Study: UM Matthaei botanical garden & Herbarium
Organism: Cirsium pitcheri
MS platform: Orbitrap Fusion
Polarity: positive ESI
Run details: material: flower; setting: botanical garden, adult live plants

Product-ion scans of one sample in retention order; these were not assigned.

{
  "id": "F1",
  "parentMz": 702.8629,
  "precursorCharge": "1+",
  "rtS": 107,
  "MZ": [430.9142, 362.9265, 294.9388, 226.9515, 158.9641, 90.9772],
  "int": [5, 19, 6, 100, 15, 6]
}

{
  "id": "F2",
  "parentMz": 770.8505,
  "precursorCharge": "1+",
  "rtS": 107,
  "MZ": [746.2671, 430.9144, 362.9261, 334.7910, 294.9391, 226.9514, 158.9635, 90.9776],
  "int": [5, 8, 30, 5, 6, 100, 12, 8]
}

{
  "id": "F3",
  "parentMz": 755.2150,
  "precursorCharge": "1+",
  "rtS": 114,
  "MZ": [746.3905, 572.1570, 423.3320, 389.1024, 334.8345, 334.7964, 206.0458],
  "int": [4, 13, 6, 100, 5, 9, 69]
}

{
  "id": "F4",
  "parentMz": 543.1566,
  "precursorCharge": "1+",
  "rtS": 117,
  "MZ": [291.0691, 275.0754, 159.0278],
  "int": [29, 32, 100]
}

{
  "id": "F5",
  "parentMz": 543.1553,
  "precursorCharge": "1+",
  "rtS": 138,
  "MZ": [291.0692, 290.0866, 275.0753, 174.0391, 159.0278],
  "int": [31, 5, 28, 6, 100]
}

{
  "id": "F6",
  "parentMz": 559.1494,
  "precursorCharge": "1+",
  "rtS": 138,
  "MZ": [291.0690, 290.0855, 174.0387, 159.0277],
  "int": [96, 6, 17, 100]
}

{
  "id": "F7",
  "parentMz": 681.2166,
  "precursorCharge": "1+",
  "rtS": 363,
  "MZ": [681.2170, 457.1453, 456.1393, 423.3242, 334.8420, 259.0584, 233.0787, 189.0523, 82.9298],
  "int": [30, 5, 100, 5, 13, 6, 13, 43, 4]
}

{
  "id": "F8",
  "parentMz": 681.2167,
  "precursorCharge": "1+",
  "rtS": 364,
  "MZ": [681.2171, 633.2127, 552.1998, 476.1105, 457.1529, 456.1389, 423.3326, 391.7370, 334.8416, 334.8037, 288.9222, 259.0580, 246.0511, 233.0785, 189.0523],
  "int": [34, 4, 5, 4, 6, 100, 8, 5, 14, 7, 4, 6, 5, 7, 34]
}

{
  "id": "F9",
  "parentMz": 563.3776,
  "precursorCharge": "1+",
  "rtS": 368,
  "MZ": [493.7495, 412.0668, 329.1930, 299.1849, 283.1518, 253.1404, 251.1229, 223.1301, 223.1098, 207.0990, 193.1195, 177.0883, 176.1761, 136.0066, 89.9301, 59.0498],
  "int": [5, 5, 18, 5, 31, 69, 5, 51, 7, 100, 10, 91, 4, 5, 4, 5]
}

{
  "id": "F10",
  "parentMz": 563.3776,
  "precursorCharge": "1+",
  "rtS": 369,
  "MZ": [369.2205, 329.1911, 299.1829, 283.1516, 253.1404, 241.1727, 223.1304, 216.2764, 207.0989, 193.1199, 177.0884],
  "int": [4, 18, 7, 19, 73, 4, 45, 4, 100, 10, 83]
}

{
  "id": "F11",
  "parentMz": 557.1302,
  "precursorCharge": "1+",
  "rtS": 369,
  "MZ": [557.1292, 373.0923, 334.8684, 334.8290, 331.0815, 330.0733, 329.0655, 312.0622, 299.0559, 197.0435, 185.0445, 153.0184],
  "int": [43, 33, 6, 11, 77, 8, 100, 7, 8, 4, 13, 5]
}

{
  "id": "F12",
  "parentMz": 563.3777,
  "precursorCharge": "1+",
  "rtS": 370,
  "MZ": [423.3184, 369.2256, 334.8533, 334.8123, 329.1934, 325.2603, 299.1833, 283.1508, 253.1411, 223.1306, 207.0991, 193.1203, 177.0883],
  "int": [7, 7, 12, 6, 23, 5, 6, 25, 63, 53, 100, 8, 97]
}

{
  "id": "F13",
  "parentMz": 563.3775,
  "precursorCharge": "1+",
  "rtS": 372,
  "MZ": [369.2231, 329.1944, 302.7055, 283.1503, 253.1407, 223.1301, 207.0990, 193.1202, 177.0883, 131.1064],
  "int": [7, 14, 4, 21, 80, 51, 96, 8, 100, 4]
}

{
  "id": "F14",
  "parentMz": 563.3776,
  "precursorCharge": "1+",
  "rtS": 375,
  "MZ": [423.3278, 401.9027, 381.6900, 369.2246, 334.8398, 334.8025, 329.1938, 299.1822, 283.1511, 253.1406, 223.1302, 207.0992, 193.1199, 177.0883],
  "int": [6, 4, 4, 8, 6, 7, 18, 6, 29, 73, 55, 100, 10, 98]
}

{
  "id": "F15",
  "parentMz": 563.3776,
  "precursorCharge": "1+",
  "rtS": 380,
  "MZ": [532.5751, 440.4642, 369.2226, 334.8651, 334.8282, 329.1925, 299.1815, 283.1514, 253.1406, 223.1303, 207.0989, 193.1196, 177.0883, 59.0500],
  "int": [4, 4, 5, 7, 8, 11, 5, 26, 66, 50, 97, 12, 100, 4]
}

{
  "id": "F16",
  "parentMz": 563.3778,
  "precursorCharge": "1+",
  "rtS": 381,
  "MZ": [423.3293, 369.2234, 334.8294, 329.1936, 299.1826, 283.1515, 253.2235, 253.1408, 223.1299, 207.0990, 193.1201, 177.0884, 131.1067],
  "int": [5, 5, 10, 11, 5, 22, 4, 71, 52, 100, 11, 96, 5]
}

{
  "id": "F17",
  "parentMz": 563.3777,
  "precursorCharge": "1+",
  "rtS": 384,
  "MZ": [369.2270, 355.8766, 334.8517, 334.8095, 329.1935, 283.1513, 253.1405, 223.1303, 207.0991, 193.1193, 177.0884, 82.9100],
  "int": [4, 4, 13, 7, 10, 14, 70, 49, 100, 10, 76, 4]
}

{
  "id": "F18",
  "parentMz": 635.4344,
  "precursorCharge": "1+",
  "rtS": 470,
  "MZ": [325.1993, 255.1557, 253.1407, 251.1249, 239.1249, 223.1302, 209.1150, 207.0991, 193.1199, 179.1041, 177.0884, 163.0728, 131.1067, 59.0499],
  "int": [6, 6, 37, 4, 25, 82, 13, 44, 32, 34, 100, 25, 5, 6]
}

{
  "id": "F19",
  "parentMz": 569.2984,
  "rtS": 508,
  "MZ": [569.2975, 430.6871, 430.1852, 349.1589, 300.0783, 263.0600],
  "int": [11, 25, 100, 7, 5, 6]
}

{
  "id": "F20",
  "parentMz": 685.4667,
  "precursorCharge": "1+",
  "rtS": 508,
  "MZ": [685.4633, 465.2820, 463.2669],
  "int": [72, 100, 19]
}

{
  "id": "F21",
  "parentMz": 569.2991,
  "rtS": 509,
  "MZ": [569.2977, 430.6873, 430.1853, 349.1582, 300.0788, 263.0604],
  "int": [10, 25, 100, 7, 4, 6]
}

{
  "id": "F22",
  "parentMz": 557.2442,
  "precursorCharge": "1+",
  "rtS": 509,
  "MZ": [557.2404, 511.2357, 453.1951, 397.1713, 341.1061, 232.9293],
  "int": [14, 90, 100, 20, 12, 4]
}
